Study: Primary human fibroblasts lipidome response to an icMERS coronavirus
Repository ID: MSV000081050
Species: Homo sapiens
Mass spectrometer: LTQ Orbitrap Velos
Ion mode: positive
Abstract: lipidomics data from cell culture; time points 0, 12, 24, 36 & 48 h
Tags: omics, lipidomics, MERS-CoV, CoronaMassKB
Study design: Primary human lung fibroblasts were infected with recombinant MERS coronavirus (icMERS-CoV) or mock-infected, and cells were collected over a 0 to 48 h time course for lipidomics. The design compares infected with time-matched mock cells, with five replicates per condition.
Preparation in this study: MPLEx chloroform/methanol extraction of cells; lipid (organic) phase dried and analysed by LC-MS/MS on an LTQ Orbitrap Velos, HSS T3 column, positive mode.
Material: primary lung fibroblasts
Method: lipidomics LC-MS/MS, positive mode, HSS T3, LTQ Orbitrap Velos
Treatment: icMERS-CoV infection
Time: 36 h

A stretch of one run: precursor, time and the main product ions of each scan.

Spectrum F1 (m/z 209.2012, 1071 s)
59.0795 6
107.0342 5
111.0387 6
121.1048 13
135.0823 11
139.0672 6
149.0585 4
150.0427 6
153.1687 5
163.1170 22
165.1653 5
168.0847 5
181.0754 12
191.1571 100
193.1053 6

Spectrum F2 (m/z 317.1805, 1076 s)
116.9479 91
117.9683 100
118.9365 31
149.1278 6
193.1997 4
193.9957 9
195.1027 21
196.0435 6
243.2059 6
247.1839 6
257.1401 4
258.0166 4
261.1459 7
271.1953 7
275.1924 8
299.1451 51
300.1940 13

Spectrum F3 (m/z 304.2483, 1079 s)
135.0644 13
150.0921 9
159.0917 7
167.1100 11
177.1207 7
211.1429 7
212.2491 26
215.2373 10
219.1554 20
230.2025 11
243.9366 11
245.0732 10
248.2420 24
258.2908 16
259.3225 10
260.2329 13
286.3027 100
287.2514 35

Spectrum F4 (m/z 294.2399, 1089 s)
125.1517 6
133.1719 4
136.0949 4
142.9434 4
182.2366 5
194.1613 7
208.0999 7
222.1444 4
245.2866 5
249.1956 5
252.2659 6
266.2762 13
276.2949 59
277.2871 100

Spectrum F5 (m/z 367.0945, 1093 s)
149.0775 5
223.1839 4
245.2582 7
255.1723 4
279.2159 5
307.1940 8
308.9736 100
311.2158 7
325.2137 7
331.3343 5
339.2944 4
340.1004 30
349.3090 71
350.3555 11

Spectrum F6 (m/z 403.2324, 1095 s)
273.1295 7
283.3153 16
329.1740 100
343.3033 11
345.3638 9
347.3043 11
358.4342 6
361.3483 10
385.2753 25
386.3362 8

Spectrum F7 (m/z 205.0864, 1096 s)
68.9851 5
107.0982 6
108.9982 5
135.1253 31
137.0599 5
138.0054 6
146.8774 51
149.1411 100
160.9690 5
163.0904 26
164.0180 63
177.1696 29
187.1888 25
188.0153 6
200.2132 5
202.0959 6

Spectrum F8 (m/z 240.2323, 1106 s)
123.1036 7
127.1052 10
133.9299 8
138.1057 10
152.1908 11
156.1144 11
168.1677 5
181.1376 100
181.9406 9
184.1923 7
195.1696 53
197.2182 15
198.1085 5
198.9233 12
204.0254 21
222.2748 97
223.1999 65
235.1427 6

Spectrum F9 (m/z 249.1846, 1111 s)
118.1412 41
123.1163 6
132.0589 100
132.8270 6
161.0872 7
165.1732 5
175.0960 5
191.2162 4
205.2361 4
231.1902 33

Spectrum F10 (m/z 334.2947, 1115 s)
95.0370 27
112.9988 35
123.1180 11
130.9658 100
132.0361 10
139.0436 15
142.1671 8
184.1795 13
193.1813 9
211.1934 10
212.2239 17
213.2038 11
272.9649 10
274.1622 27
278.0316 16
289.0016 26
316.3093 91
317.3133 46

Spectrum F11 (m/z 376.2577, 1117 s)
82.0978 12
133.9977 10
209.1660 10
222.1439 9
256.8206 14
292.1748 16
293.3046 31
302.2916 15
303.3094 20
313.1976 17
316.2387 19
318.1346 14
331.3043 35
331.9976 12
344.3867 8
355.2630 8
358.3425 100
359.2964 69

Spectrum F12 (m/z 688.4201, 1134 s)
567.3979 32
603.3826 5
670.0866 4
670.8622 11
671.4949 100

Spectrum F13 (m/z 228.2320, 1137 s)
87.9625 21
130.0103 21
151.9538 4
152.8982 9
156.1776 5
168.0672 13
169.1891 6
170.0107 13
172.0206 4
182.1211 18
183.1334 5
186.1334 40
186.9414 5
192.1950 16
196.1107 11
210.1649 100
211.1414 43

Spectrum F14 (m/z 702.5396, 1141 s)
91.0176 6
101.8881 6
110.1248 7
133.0856 100
177.1116 18
250.7702 6
261.7469 6
277.8602 6
299.9790 6
418.7869 5
445.4897 6
463.3271 6
472.9577 6
570.8790 6
588.9443 6
606.9524 6

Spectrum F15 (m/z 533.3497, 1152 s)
283.3035 11
309.2472 12
429.3851 8
432.3766 11
448.2018 14
449.1857 19
459.4773 14
464.8806 8
473.0488 16
474.0551 17
475.2697 26
476.2682 11
488.4176 17
491.2480 9
497.4102 16
515.4699 100
516.4039 64
525.1537 96

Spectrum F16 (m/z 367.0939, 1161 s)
149.1761 6
165.2019 6
191.1907 8
237.0939 7
239.2534 5
245.2285 8
307.2912 12
309.0736 80
311.2373 6
321.2443 10
331.3517 11
339.3310 5
340.1158 28
349.2726 100

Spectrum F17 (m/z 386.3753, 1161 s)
173.9628 32
255.2506 49
266.0753 26
266.3309 40
283.2613 100
328.3211 100
344.3514 35

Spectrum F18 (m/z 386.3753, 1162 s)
254.2413 5
323.3069 5
326.3173 5
328.3001 100
341.2314 6
368.2670 16
369.3817 8

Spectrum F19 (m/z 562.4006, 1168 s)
222.0633 13
225.1625 13
328.1617 12
341.1484 29
359.7022 12
454.6948 13
477.5508 13
495.7381 17
499.1245 15
500.6041 18
501.9134 18
513.4411 13
518.3073 34
520.1514 14
527.1811 25
530.3815 12
544.4357 100
545.4777 33

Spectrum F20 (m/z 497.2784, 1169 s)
167.9798 4
184.0730 27
185.0767 11
185.9910 5
186.0779 8
386.1610 4
441.2158 51
442.2191 85
497.2791 100

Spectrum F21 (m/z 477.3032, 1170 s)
92.0405 6
102.1274 76
128.9531 12
291.8110 7
307.1083 15
308.1122 24
309.1143 21
310.2468 7
314.2773 9
357.2471 7
363.1740 20
364.1749 68
365.1776 100
383.8412 9
391.1702 7
419.2578 12
421.2407 6
471.9373 7

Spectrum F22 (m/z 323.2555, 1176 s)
96.9945 11
137.1464 6
163.1586 6
165.1437 5
179.0844 5
197.2069 6
199.2565 5
221.2462 6
223.2760 6
249.2966 9
263.2476 8
264.1497 6
266.8975 7
268.2069 47
277.2342 11
281.1437 10
305.3102 100
306.3316 14

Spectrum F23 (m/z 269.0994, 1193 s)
97.1164 5
109.1142 9
111.0927 8
123.0083 14
125.1090 4
127.0349 4
137.1507 6
149.0832 22
163.1497 10
177.1362 6
185.1616 4
193.2015 5
209.1610 5
227.1633 5
233.1531 84
237.2798 7
251.1710 100
252.1429 7

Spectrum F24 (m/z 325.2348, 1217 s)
105.0337 1
105.0701 2
109.1005 2
114.0909 2
123.1159 1
171.1494 2
265.9885 2
268.1687 3
269.1718 2
282.3156 1
325.2348 100

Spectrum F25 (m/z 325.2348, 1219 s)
123.0853 9
137.1359 6
177.0668 6
183.2111 6
193.1584 5
205.2407 6
253.1833 6
257.2949 5
261.2609 6
267.2974 15
269.3116 7
279.2143 7
281.1755 6
287.1255 5
289.2703 14
298.3430 48
307.3409 100
308.3858 10

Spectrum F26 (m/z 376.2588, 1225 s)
95.1093 9
155.0045 10
159.0963 14
164.1321 13
205.0806 10
270.2367 10
291.0534 17
292.1326 10
293.3100 11
299.2653 15
313.1549 9
330.3951 9
334.8322 15
341.3211 15
345.3540 22
348.3406 18
358.3837 100
368.3788 12

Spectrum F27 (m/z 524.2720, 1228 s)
167.9797 9
184.0733 37
185.0768 14
185.9902 4
186.0777 10
463.2190 6
481.2275 4
524.2721 100

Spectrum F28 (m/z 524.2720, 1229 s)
167.9836 11
184.0657 51
185.0316 20
185.9493 14
339.3909 5
452.7971 4
463.2988 53
464.3815 16
479.4734 9
506.4083 100
507.4195 31

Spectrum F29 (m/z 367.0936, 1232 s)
225.2269 6
245.1306 20
293.3489 4
307.2261 6
309.0395 94
326.1497 8
340.1282 30
349.3366 100
350.2333 12

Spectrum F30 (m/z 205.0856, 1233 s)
107.0714 27
121.0261 80
123.0407 7
135.1224 100
145.0584 7
146.9206 44
161.1677 18
163.1417 26
163.9750 47
177.1426 33
185.9355 6
187.1326 20
188.0549 13
203.0060 13

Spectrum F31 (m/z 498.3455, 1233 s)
104.1067 54
105.1098 17
167.9785 5
184.0733 100
185.0770 43
186.0776 31
437.2045 28
480.3362 23
498.3452 80

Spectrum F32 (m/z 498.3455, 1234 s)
184.0664 11
185.0465 6
186.0453 5
437.2957 19
453.4047 6
478.3834 4
480.4835 100
481.4868 18

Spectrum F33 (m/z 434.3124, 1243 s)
211.0353 36
321.0610 45
322.2020 17
323.0378 60
325.0373 44
328.1507 20
345.9984 18
349.1175 36
352.8950 15
371.3170 40
376.3318 35
377.4116 25
389.3665 30
398.4381 18
405.3874 18
416.4116 100
417.4300 74
425.1252 17

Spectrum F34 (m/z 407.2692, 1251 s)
109.0245 8
133.0354 11
165.1348 9
177.1676 14
239.1037 22
281.1777 14
285.2329 11
301.3760 29
335.2377 10
347.2367 28
349.3726 30
351.2759 18
362.2339 13
363.3092 13
371.3715 13
379.9353 8
389.1898 100
390.2245 30

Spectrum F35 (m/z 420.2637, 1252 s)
128.1045 12
177.1905 8
213.1844 8
253.1992 8
259.1841 8
264.2981 7
286.2666 17
334.2003 12
357.3640 15
358.3671 10
360.3979 20
362.3328 17
364.1867 32
385.3994 17
402.3728 100
403.3645 71
409.0423 7
411.3133 9

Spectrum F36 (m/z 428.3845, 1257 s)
242.2422 12
270.2297 34
288.2359 13
309.3565 45
316.2002 24
318.9686 74
341.0563 100
343.3056 15
359.0697 57
365.4133 55
368.2919 17
369.1977 17
371.1029 19
383.3526 99
384.3149 14
402.0449 13
410.2722 57
411.3458 66

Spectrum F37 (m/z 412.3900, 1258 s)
128.9536 59
214.7847 39
242.0946 86
265.0473 27
298.1211 39
301.1100 89
301.1387 100
309.2249 32
340.9682 36
378.3004 34
390.8031 35

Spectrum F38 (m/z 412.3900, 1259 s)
242.2069 20
255.2276 13
269.2830 17
301.2231 19
309.3770 15
335.3046 38
336.3167 14
339.3302 16
349.3464 33
352.3988 22
354.4115 13
355.3878 23
366.8658 23
371.2758 13
381.3267 17
393.7317 17
394.4708 64
395.3781 100

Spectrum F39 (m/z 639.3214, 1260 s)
369.2266 11
583.3884 15
611.4361 100
621.4466 5

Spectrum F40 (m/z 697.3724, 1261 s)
440.4142 4
478.1632 4
519.9401 10
621.5339 5
634.6547 5
639.3669 100
640.1097 6
679.6003 6
680.5631 11

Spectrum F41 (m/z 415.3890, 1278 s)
142.0606 22
193.1741 5
210.1744 23
212.2215 17
226.2208 12
228.2416 10
327.1403 6
330.0573 5
334.3814 18
335.3106 47
336.3484 59
352.3765 100
355.2572 9
359.2242 9
369.4032 8
370.2924 9
397.2707 30
398.3799 9

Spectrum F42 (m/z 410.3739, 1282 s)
350.3214 100
351.6859 5
352.3269 11
369.1382 9
392.3036 27
393.3854 13

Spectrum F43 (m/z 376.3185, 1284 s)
247.0579 100
345.2150 5
358.3681 7
359.4184 9

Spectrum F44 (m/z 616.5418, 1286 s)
140.1433 16
141.1466 6
364.2753 1
460.4113 2
461.4148 5
462.4197 3
475.3965 1
476.4013 5
477.4040 4
502.4138 4
503.4133 11
504.4151 6
616.5403 100

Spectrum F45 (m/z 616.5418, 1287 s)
475.4620 7
476.4901 25
477.4747 22
502.4393 31
503.4720 100
504.5063 86
505.5817 4
599.5588 7

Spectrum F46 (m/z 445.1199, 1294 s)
385.2642 5
427.2810 11
429.0464 100
436.8498 5

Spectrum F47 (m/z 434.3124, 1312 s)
284.2033 14
302.3657 14
321.0283 34
323.0942 43
324.9903 11
349.2621 21
350.1434 25
355.2681 13
371.1159 25
374.4572 21
378.3617 16
379.3804 12
388.6604 15
396.6675 12
399.3955 29
416.4191 100
417.4096 54
425.7592 25

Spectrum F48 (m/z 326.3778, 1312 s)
266.9894 1
298.3098 11
326.3776 100

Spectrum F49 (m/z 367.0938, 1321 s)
155.0524 6
249.2594 7
293.3141 14
307.2144 10
309.0713 94
311.3085 8
335.3339 5
340.1777 32
348.4039 11
349.3941 100

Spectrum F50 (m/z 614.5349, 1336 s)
140.0631 4
475.4878 31
476.4507 7
501.5655 9
502.5230 100
503.5692 18
597.4996 7

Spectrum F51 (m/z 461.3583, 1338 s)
141.1689 5
289.2227 8
303.2797 8
329.2254 7
349.3568 9
374.3233 9
375.6784 9
399.3759 8
401.2740 14
402.1569 6
405.3328 7
417.2587 23
418.3854 100
419.3482 10
443.3138 79
444.3481 17
453.0335 30
453.8314 11

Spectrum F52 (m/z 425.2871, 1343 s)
226.1320 9
293.3396 22
295.1866 7
296.1362 8
322.3289 9
323.2901 10
340.1568 9
340.9673 9
347.1806 10
365.2103 45
367.3525 13
378.7976 10
384.9328 9
389.3648 11
395.3439 8
407.3763 100
408.4156 97
419.4141 10

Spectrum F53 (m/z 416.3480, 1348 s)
128.9525 27
166.8968 15
176.9922 100
182.1640 11
188.1726 14
190.7996 14
257.7444 15
322.2652 12
350.1422 13
400.2890 14

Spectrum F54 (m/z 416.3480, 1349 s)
176.8774 52
272.2828 18
305.2632 15
307.3126 17
315.3104 18
330.0645 19
343.9989 18
353.3806 26
358.2638 28
359.2438 23
360.3228 24
361.2826 54
371.4198 50
372.8961 17
374.3902 14
381.4143 28
386.1027 19
399.3107 100

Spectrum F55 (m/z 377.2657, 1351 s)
89.0435 11
133.0007 14
135.0428 6
151.1074 6
177.1426 5
195.1431 100
209.1606 6
271.2584 17
293.2064 16
317.1555 14
321.2159 11
331.4065 5
335.2437 6
341.3786 5
345.3288 18
359.2996 80
360.3997 8
377.2619 97

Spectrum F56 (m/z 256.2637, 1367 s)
113.0610 6
114.0449 8
123.0810 9
136.9024 12
181.1478 6
185.1998 7
196.1328 43
197.2089 12
199.1859 6
200.2115 5
212.0717 7
213.0250 12
214.2053 11
220.1385 19
224.2316 11
238.2134 100
239.1750 47
240.1151 5

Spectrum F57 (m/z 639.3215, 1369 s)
369.2596 15
583.4927 19
611.4469 100
621.5005 6

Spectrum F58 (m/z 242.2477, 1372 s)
102.1075 7
117.0453 9
127.1631 9
136.9826 9
138.0631 4
144.0907 7
152.1211 12
155.2015 7
158.1351 7
181.1919 10
182.1009 8
184.2011 13
186.1772 8
197.1722 18
200.0453 100
223.2494 10
224.2260 58
225.1848 60

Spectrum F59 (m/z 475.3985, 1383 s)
321.2791 21
322.2802 4
363.2756 100
364.3182 11
403.4926 7
419.3013 4
457.3024 5
460.4905 13
461.4278 5

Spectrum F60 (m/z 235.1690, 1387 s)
95.0763 4
99.0291 6
109.0869 5
118.1331 100
123.0746 5
135.0283 7
137.0960 9
165.0520 22
179.0909 12
188.9241 7
192.2461 5
193.0589 11
217.1535 57

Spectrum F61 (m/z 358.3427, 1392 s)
139.1504 20
186.2118 26
200.1313 17
219.0367 25
233.1337 19
245.2956 32
247.2302 26
263.2962 27
269.3395 18
283.2657 28
285.2529 38
297.3411 75
298.3568 100
300.3622 36
313.3815 44
323.1914 22
340.3915 93
341.1960 39

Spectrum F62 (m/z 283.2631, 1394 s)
111.0648 6
123.1468 5
133.0439 10
135.0823 5
149.1381 4
165.1431 8
171.1703 6
177.2154 12
185.1880 5
195.1290 6
199.1863 6
219.2656 5
223.1289 10
227.2043 10
241.2495 9
247.1689 31
251.3141 5
265.2440 100

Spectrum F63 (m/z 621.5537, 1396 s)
165.0327 19
184.0735 22
241.8694 11
296.7253 11
308.0323 12
322.2724 35
353.1885 100
354.1868 16
409.8354 10
432.2864 11
474.2788 9
565.2521 38

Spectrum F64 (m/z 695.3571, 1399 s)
184.1227 16
344.9855 16
508.3994 27
539.6036 19
571.7126 27
577.4110 28
594.3423 17
595.3604 21
597.5568 19
617.2247 17
635.5507 29
639.5073 100
651.1918 22
653.0496 26
662.7111 18
677.4856 60
678.4588 81
686.8453 69

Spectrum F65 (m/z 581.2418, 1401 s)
147.1173 6
239.0474 7
337.0244 32
393.0872 47
394.0904 5
469.1188 24
525.1813 100
526.1848 16
581.2437 93

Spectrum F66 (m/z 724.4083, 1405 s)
184.0952 36
405.3019 22
626.5639 58
634.4393 20
637.4377 57
638.3334 41
639.5024 36
647.7028 17
664.6905 54
666.6165 16
675.6793 100
679.6863 38
690.7131 88
692.6140 54
705.5014 24
706.6749 90
707.6355 100
716.1317 17

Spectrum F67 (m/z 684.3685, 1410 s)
526.1823 9
527.1873 16
569.3992 6
582.2444 37
583.2481 100
638.3070 6
639.3110 47

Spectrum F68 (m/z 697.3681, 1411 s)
129.8347 5
138.9530 5
166.2007 5
188.8453 6
195.7729 5
218.8342 6
320.3343 5
387.3194 6
393.0863 11
481.1726 5
493.1080 7
502.7372 6
525.1808 29
581.2424 100
595.6799 6
637.3083 16
689.8677 5

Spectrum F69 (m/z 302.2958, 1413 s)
95.1155 7
111.9583 8
201.1270 35
230.8329 8
240.2716 13
275.1740 11
284.2949 43
285.2699 82
302.2949 100

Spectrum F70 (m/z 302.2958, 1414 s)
201.0606 100
219.2378 10
284.2324 17
285.2876 32

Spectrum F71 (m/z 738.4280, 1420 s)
449.0176 19
508.4609 22
626.3853 20
633.8747 18
637.5364 24
640.5955 28
658.0875 17
662.8191 27
664.1202 20
664.9421 22
666.1237 25
680.5801 18
682.3769 29
694.4026 17
695.5306 17
703.5453 24
720.5802 100
721.6629 42

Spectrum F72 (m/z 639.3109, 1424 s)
393.0863 4
394.0895 8
395.0913 6
510.3693 5
526.1840 14
527.1859 30
582.2455 22
583.2482 100
639.3112 15

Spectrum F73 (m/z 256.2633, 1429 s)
69.9486 17
104.0567 8
151.0349 12
156.1941 8
167.0339 9
170.8627 14
191.2020 14
195.2484 15
196.2513 20
198.0674 11
201.1824 8
206.1886 13
210.2053 15
212.1395 21
228.2643 17
229.2723 8
238.2717 100
239.1766 47

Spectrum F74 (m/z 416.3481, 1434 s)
153.0868 8
179.1023 9
222.0847 10
296.2467 14
297.2754 60
298.2222 10
314.3256 8
331.3590 11
335.3465 12
357.2999 9
359.0238 10
360.3701 11
361.2439 10
371.3908 9
372.4478 12
374.1265 8
397.8510 17
399.3459 100
